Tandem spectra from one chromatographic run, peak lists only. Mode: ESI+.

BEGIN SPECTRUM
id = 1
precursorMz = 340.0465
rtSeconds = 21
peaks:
71.0337; 15.2
73.0314; 8.0
88.0596; 13.0
90.0558; 7.8
177.0321; 32.1
179.0291; 100.0
181.0265; 32.0
232.0292; 4.5
285.0331; 6.2
287.0266; 9.0
END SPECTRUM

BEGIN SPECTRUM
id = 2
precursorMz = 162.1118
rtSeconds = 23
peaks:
57.0328; 3.4
57.0388; 3.4
58.0629; 10.8
60.0827; 27.3
85.0231; 20.3
102.0847; 31.2
103.0347; 39.1
120.9609; 100.0
END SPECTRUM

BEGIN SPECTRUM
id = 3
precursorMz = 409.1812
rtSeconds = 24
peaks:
112.8961; 14.6
114.8926; 20.8
136.9397; 8.3
138.9375; 1.7
210.8717; 3.3
212.8680; 10.5
234.9141; 4.4
308.8481; 5.5
310.8466; 34.8
409.1851; 100.0
END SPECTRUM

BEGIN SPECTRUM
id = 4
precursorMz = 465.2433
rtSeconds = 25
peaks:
136.9393; 14.1
202.9708; 3.7
218.9428; 8.2
284.9714; 6.9
300.9458; 20.1
366.9699; 2.3
367.1524; 1.2
382.9424; 2.4
448.2990; 1.1
465.2441; 100.0
END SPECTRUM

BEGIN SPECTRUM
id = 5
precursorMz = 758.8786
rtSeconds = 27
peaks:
218.9456; 49.5
234.9068; 31.8
316.9188; 81.5
332.8917; 39.4
464.9532; 44.8
480.9275; 84.5
562.9426; 42.2
578.9045; 60.2
660.8810; 46.0
758.8745; 100.0
END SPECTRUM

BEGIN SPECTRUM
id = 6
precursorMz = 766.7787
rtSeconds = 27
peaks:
292.8716; 51.3
292.8834; 30.2
308.8348; 61.9
316.9280; 31.4
332.8921; 28.9
488.8249; 92.9
586.8018; 100.0
668.8302; 36.5
669.3778; 36.5
725.4291; 38.0
END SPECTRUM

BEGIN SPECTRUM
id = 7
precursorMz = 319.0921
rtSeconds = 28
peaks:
94.9308; 12.0
136.9404; 36.2
138.9386; 59.3
160.8994; 3.4
218.9421; 12.6
220.9424; 31.3
234.9231; 3.6
236.9128; 17.4
274.9076; 17.4
319.0945; 100.0
END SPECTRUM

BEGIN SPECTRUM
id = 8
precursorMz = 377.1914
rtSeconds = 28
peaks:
136.9396; 10.1
136.9765; 17.2
180.9685; 9.0
278.9459; 9.1
279.1378; 3.6
290.8814; 4.8
294.9263; 15.6
295.0073; 6.2
332.9350; 3.2
377.1923; 100.0
END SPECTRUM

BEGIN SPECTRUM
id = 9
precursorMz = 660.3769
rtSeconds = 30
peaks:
387.1761; 22.6
404.2119; 21.7
425.1229; 11.2
425.1439; 11.4
426.1323; 15.8
428.1308; 5.8
611.9081; 5.2
642.1359; 5.3
643.1565; 20.4
660.3735; 100.0
END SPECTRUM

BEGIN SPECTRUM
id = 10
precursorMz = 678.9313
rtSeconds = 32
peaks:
89.0648; 7.1
117.0904; 0.8
133.0879; 0.9
293.1317; 2.6
425.1385; 26.0
426.1500; 3.1
678.9283; 100.0
END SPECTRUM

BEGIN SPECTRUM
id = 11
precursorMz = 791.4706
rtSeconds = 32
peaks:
105.0700; 9.4
121.0643; 4.8
147.0633; 3.4
267.1223; 9.2
268.1249; 5.5
387.1779; 100.0
388.1831; 93.1
404.2049; 55.8
405.2086; 53.5
791.4625; 26.4
END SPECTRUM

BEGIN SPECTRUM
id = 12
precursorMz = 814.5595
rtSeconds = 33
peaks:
425.1363; 22.0
426.1378; 35.0
427.1354; 100.0
428.1378; 83.5
814.5590; 13.4
END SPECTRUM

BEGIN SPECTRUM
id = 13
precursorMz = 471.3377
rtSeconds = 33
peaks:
87.0809; 5.1
133.0831; 4.2
195.0324; 5.1
279.1827; 9.2
389.1718; 28.8
454.2975; 11.7
454.3231; 11.7
462.8198; 48.0
471.3369; 100.0
END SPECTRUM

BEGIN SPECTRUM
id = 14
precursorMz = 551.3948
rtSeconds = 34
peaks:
453.1658; 100.0
469.1737; 3.1
542.8827; 5.9
551.3909; 22.4
END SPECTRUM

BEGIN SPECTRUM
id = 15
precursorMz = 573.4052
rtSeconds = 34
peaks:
89.0611; 4.8
103.0747; 4.6
133.0876; 3.8
147.1010; 3.7
159.1377; 4.6
189.1473; 4.8
191.1260; 4.4
513.1770; 31.5
564.8962; 14.7
573.4069; 100.0
END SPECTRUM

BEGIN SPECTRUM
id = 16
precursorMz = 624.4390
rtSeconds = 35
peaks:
133.0902; 3.3
203.1667; 3.9
219.1781; 3.8
221.1774; 6.2
237.0929; 3.8
415.2148; 6.1
453.1684; 7.1
575.8781; 3.3
615.9215; 12.8
624.4402; 100.0
END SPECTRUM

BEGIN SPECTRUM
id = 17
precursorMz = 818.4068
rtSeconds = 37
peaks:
119.0856; 10.5
281.1376; 5.2
387.1790; 19.0
404.2072; 10.3
415.2108; 100.0
432.2376; 44.6
818.4062; 15.9
END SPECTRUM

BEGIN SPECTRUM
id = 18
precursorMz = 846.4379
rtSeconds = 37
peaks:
119.0859; 12.5
135.0805; 4.2
281.1385; 9.3
415.2097; 100.0
432.2365; 39.5
846.4388; 14.2
END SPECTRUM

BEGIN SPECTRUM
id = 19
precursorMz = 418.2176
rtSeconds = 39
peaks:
91.0564; 4.1
92.0590; 3.1
109.0942; 4.5
119.0864; 100.0
120.0896; 75.7
121.0942; 23.2
133.0670; 5.6
136.0869; 6.2
401.2039; 6.4
418.2137; 90.1
END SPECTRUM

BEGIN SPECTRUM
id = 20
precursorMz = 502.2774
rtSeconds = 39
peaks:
88.0770; 18.0
89.0581; 1.6
119.0857; 12.5
233.1749; 1.3
281.1385; 3.7
415.2119; 13.4
431.3547; 3.6
449.3589; 2.8
485.3626; 1.9
502.2787; 100.0
END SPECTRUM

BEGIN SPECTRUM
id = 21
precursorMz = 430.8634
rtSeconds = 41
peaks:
119.0874; 52.7
120.0895; 22.4
133.0650; 100.0
195.0359; 46.9
237.0770; 21.9
280.1179; 24.7
297.1363; 45.6
395.3175; 22.0
413.3179; 34.7
414.1911; 24.3
END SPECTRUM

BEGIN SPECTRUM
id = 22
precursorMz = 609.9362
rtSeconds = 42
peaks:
116.9681; 9.4
195.0353; 100.0
196.0389; 18.4
601.4192; 7.7
609.9360; 54.1
END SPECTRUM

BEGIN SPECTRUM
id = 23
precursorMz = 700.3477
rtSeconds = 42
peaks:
201.0525; 9.6
286.1428; 100.0
415.2114; 13.0
432.2345; 4.2
453.1674; 13.1
454.1714; 11.8
END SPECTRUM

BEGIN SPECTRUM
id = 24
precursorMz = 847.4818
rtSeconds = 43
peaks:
119.0857; 15.2
120.0888; 3.9
135.0804; 4.2
281.1378; 7.7
282.1408; 3.4
415.2100; 100.0
416.2144; 96.7
432.2368; 39.0
433.2408; 39.2
END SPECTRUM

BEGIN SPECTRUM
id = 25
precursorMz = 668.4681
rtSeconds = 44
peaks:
89.0610; 2.5
133.0860; 3.1
253.0886; 3.6
415.2102; 6.0
432.2400; 3.6
453.1702; 2.8
473.2665; 3.4
474.2654; 24.2
659.9586; 9.9
668.4661; 100.0
END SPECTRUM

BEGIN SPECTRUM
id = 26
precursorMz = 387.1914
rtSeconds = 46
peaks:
105.0715; 5.5
175.0151; 44.0
231.0789; 9.9
257.0529; 5.3
275.0688; 11.7
313.1171; 7.6
314.1255; 24.5
331.1304; 100.0
370.1836; 31.2
387.1958; 91.2
END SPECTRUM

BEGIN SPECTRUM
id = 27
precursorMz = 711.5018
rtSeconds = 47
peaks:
145.1270; 2.2
279.0931; 6.8
280.0940; 1.8
415.2145; 4.2
433.2427; 3.5
437.1962; 2.6
453.1665; 18.6
651.3217; 3.8
703.0059; 4.5
711.5043; 100.0
END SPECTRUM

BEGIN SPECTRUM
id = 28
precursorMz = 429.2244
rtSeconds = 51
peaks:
59.0643; 7.9
105.0722; 4.7
119.0860; 62.4
133.0998; 25.0
135.0751; 7.9
227.0541; 6.8
313.1206; 25.7
369.1823; 33.8
429.2283; 100.0
END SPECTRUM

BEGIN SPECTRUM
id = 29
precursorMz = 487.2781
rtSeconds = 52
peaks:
59.0632; 14.6
59.0716; 2.0
195.0284; 1.0
427.0083; 1.5
452.3524; 0.5
487.2794; 100.0
END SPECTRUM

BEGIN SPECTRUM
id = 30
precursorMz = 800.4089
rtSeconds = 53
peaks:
119.0845; 9.6
281.1364; 6.6
313.1186; 14.7
369.1808; 63.7
386.2064; 27.9
415.2089; 100.0
432.2377; 26.3
800.4053; 19.2
END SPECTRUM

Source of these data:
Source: Homo sapiens
Time: 3 months
Method: positive mode
Clinical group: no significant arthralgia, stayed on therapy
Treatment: aromatase inhibitor therapy
Material: serum
Title: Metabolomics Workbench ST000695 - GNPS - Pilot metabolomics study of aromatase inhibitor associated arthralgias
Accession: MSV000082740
